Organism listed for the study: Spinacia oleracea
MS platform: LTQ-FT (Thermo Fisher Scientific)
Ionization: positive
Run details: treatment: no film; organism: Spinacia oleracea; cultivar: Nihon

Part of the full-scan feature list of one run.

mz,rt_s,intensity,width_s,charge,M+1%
236.184,2846,2.0e4,13,-,-
614.255,2846,1.6e4,13,-,-
921.367,2846,1.1e4,26,-,-
1105.629,2846,1.0e4,21,-,-
691.017,2850,1.4e4,11,-,-
614.266,2850,1.1e4,13,-,-
1071.572,2850,9.7e3,17,3,133
308.001,2855,2.2e4,15,-,-
350.118,2855,1.8e4,39,-,-
1382.021,2855,9.8e3,33,-,-
502.576,2855,8.3e3,9,-,-
381.036,2855,8.2e3,11,-,-
309.998,2861,1.9e4,17,-,-
614.237,2865,1.5e4,11,-,-
552.816,2865,1.5e4,19,-,-
353.269,2865,1.0e4,9,-,-
460.681,2865,9.9e3,15,-,-
425.245,2865,9.6e3,30,-,-
394.871,2867,1.0e4,24,-,-
921.341,2867,9.5e3,6,-,-
811.921,2869,1.7e4,31,-,-
691.000,2869,1.3e4,8,-,-
614.220,2869,1.2e4,11,-,-
614.229,2869,8.7e3,9,-,-
394.878,2874,1.2e4,26,-,-
502.559,2876,8.9e3,14,-,-
1184.170,2878,2.8e4,63,2,74
614.223,2878,1.4e4,11,-,-
789.710,2878,1.4e4,17,-,-
552.809,2878,1.2e4,11,-,-
552.803,2878,1.1e4,13,-,-
394.865,2878,1.0e4,13,-,-
1105.572,2878,9.7e3,22,-,-
292.725,2878,9.0e3,11,-,-
690.982,2878,8.3e3,13,-,-
541.283,2880,1.5e4,11,-,-
785.463,2880,1.4e4,63,-,-
1097.621,2880,9.7e3,57,-,-
381.036,2882,1.0e4,49,-,-
790.115,2882,9.8e3,13,-,-
1183.669,2883,2.3e4,65,-,-
614.248,2883,1.9e4,30,-,-
921.358,2883,1.2e4,48,-,-
502.569,2883,1.2e4,35,-,-
1123.545,2885,1.5e4,41,-,-
1382.010,2885,1.2e4,48,-,-
425.254,2885,1.1e4,26,-,-
800.655,2885,8.0e3,52,-,-
308.001,2887,2.2e4,31,-,-
691.038,2887,2.1e4,14,-,-
614.261,2887,2.0e4,16,-,-
552.835,2887,1.7e4,14,-,-
568.446,2887,1.2e4,26,-,-
502.580,2887,1.1e4,12,-,-
393.300,2887,8.8e3,84,-,-
1041.784,2889,1.3e4,34,-,-
394.886,2889,1.3e4,19,-,-
764.506,2889,1.0e4,52,-,-
552.825,2890,1.6e4,9,-,-
394.880,2890,1.3e4,25,-,-
195.154,2890,1.3e4,14,-,-
460.692,2890,9.8e3,19,-,-
311.995,2890,8.7e3,72,-,-
460.698,2892,1.2e4,24,-,-
770.492,2892,1.1e4,57,-,-
541.282,2892,1.1e4,17,-,-
1358.793,2892,1.0e4,46,-,-
691.024,2894,2.1e4,56,-,-
583.416,2894,1.3e4,23,1,45
394.876,2894,1.2e4,14,-,-
460.686,2894,1.2e4,12,-,-
848.591,2894,9.9e3,30,-,-
750.516,2894,8.5e3,28,-,-
778.554,2895,2.8e4,37,1,48
782.563,2895,1.2e4,74,-,-
834.575,2895,1.2e4,39,1,55
730.499,2895,1.2e4,46,-,-
1055.776,2895,1.2e4,31,1,78
308.001,2897,2.5e4,32,-,-
1098.890,2897,2.2e4,40,-,-
766.540,2897,2.1e4,61,-,-
292.726,2897,1.8e4,28,2,30
1368.063,2897,1.5e4,33,1,85
195.154,2897,1.4e4,23,3,35
335.259,2897,9.6e3,30,-,-
1124.538,2899,2.6e4,42,1,60
691.046,2899,1.9e4,12,-,-
806.544,2899,1.8e4,40,1,59
502.586,2899,1.1e4,10,-,-
460.704,2899,1.0e4,14,-,-
425.265,2899,1.0e4,10,-,-
350.117,2899,9.1e3,10,-,-
786.466,2899,8.0e3,57,-,-
1122.541,2901,2.5e4,42,-,-
567.442,2901,2.4e4,33,-,-
729.496,2901,2.2e4,44,-,-
909.560,2901,1.2e4,31,1,62
792.564,2901,1.0e4,33,1,74
789.611,2901,8.5e3,41,-,-
614.226,2902,1.3e4,19,-,-
552.801,2902,1.0e4,16,-,-
307.227,2902,8.7e3,26,-,-
1370.067,2902,8.1e3,31,-,-
460.687,2904,1.1e4,16,-,-
425.252,2904,1.1e4,28,-,-
1101.643,2904,9.5e3,119,-,-
1042.787,2904,9.2e3,44,-,-
1092.843,2904,8.0e3,41,-,-
817.560,2906,2.8e4,48,1,55
309.998,2906,2.5e4,42,1,20
368.553,2906,9.1e3,48,-,-
614.253,2908,2.0e4,11,-,-
1099.894,2908,1.4e4,42,1,45
425.258,2908,1.2e4,28,-,-
460.692,2908,1.2e4,7,-,-
502.572,2908,1.1e4,16,-,-
350.117,2908,1.1e4,11,-,-
627.483,2909,1.9e4,42,-,-
1041.784,2909,1.3e4,14,-,-
1105.620,2909,1.2e4,14,-,-
1093.848,2909,7.9e3,18,-,-
1103.706,2911,3.0e4,410,-,-
769.489,2913,2.1e4,65,-,-
1096.619,2913,1.3e4,61,-,-
789.732,2913,1.2e4,13,-,-
1185.172,2915,9.4e3,67,-,-
691.042,2916,1.6e4,28,-,-
552.838,2916,1.3e4,20,-,-
381.036,2918,9.3e3,63,-,-
1105.655,2918,9.3e3,11,-,-
614.274,2924,1.4e4,17,-,-
614.262,2926,1.6e4,26,-,-
789.759,2926,1.2e4,61,-,-
1382.035,2926,9.5e3,32,-,-
1242.843,2926,8.4e3,29,-,-
236.184,2928,2.1e4,19,-,-
350.117,2928,1.6e4,62,-,-
308.001,2930,2.3e4,28,1,20
394.900,2930,7.9e3,22,-,-
789.766,2935,1.1e4,11,-,-
309.998,2939,2.0e4,21,-,-
541.282,2941,1.7e4,34,-,-
691.030,2941,1.5e4,19,-,-
460.696,2941,9.4e3,24,-,-
1105.620,2943,9.7e3,30,-,-
614.238,2943,8.9e3,7,-,-
552.816,2943,8.5e3,13,-,-
839.499,2945,1.6e4,106,1,46
394.885,2945,1.1e4,13,-,-
1105.632,2945,1.1e4,11,-,-
789.743,2946,1.0e4,28,-,-
460.691,2946,8.2e3,13,-,-
309.998,2950,2.1e4,19,-,-
614.266,2950,1.3e4,17,-,-
522.357,2950,1.1e4,47,-,-
691.048,2952,1.3e4,11,-,-
552.841,2952,1.1e4,15,-,-
551.353,2958,8.8e3,28,-,-
614.247,2960,1.3e4,8,-,-
552.825,2960,1.3e4,13,-,-
502.564,2960,9.6e3,11,-,-
425.252,2960,8.6e3,11,-,-
921.361,2960,8.0e3,34,-,-
1105.652,2961,1.2e4,30,-,-
394.890,2963,9.3e3,9,-,-
425.266,2963,8.5e3,9,-,-
614.271,2967,1.1e4,11,-,-
811.920,2971,1.9e4,178,-,-
309.998,2973,2.2e4,19,-,-
236.184,2973,2.0e4,46,-,-
789.746,2973,1.0e4,11,-,-
1066.237,2974,1.6e4,10,3,117
691.016,2974,9.6e3,8,-,-
541.282,2976,1.3e4,32,-,-
617.422,2976,8.4e3,23,-,-
614.243,2978,1.3e4,17,-,-
789.732,2978,1.0e4,14,-,-
394.874,2978,9.1e3,29,-,-
425.249,2978,8.8e3,19,-,-
502.564,2978,8.6e3,10,-,-
308.001,2982,2.3e4,29,-,-
615.406,2984,2.6e4,29,1,47
614.275,2984,1.4e4,10,-,-
552.849,2984,1.3e4,8,-,-
463.131,2984,1.1e4,12,1,31
502.590,2984,9.0e3,12,-,-
460.709,2984,8.4e3,10,-,-
425.271,2984,8.4e3,16,-,-
599.411,2986,2.0e4,37,1,47
614.262,2986,1.1e4,14,-,-
309.998,2988,2.3e4,17,-,-
614.232,2988,1.1e4,14,-,-
614.252,2992,1.5e4,31,-,-
308.001,2998,2.5e4,10,-,-
236.184,2998,1.7e4,13,-,-
541.282,2998,1.2e4,21,-,-
691.037,2998,1.2e4,21,-,-
381.036,2998,8.2e3,31,-,-
691.015,3002,1.5e4,10,-,-
614.236,3002,1.2e4,23,-,-
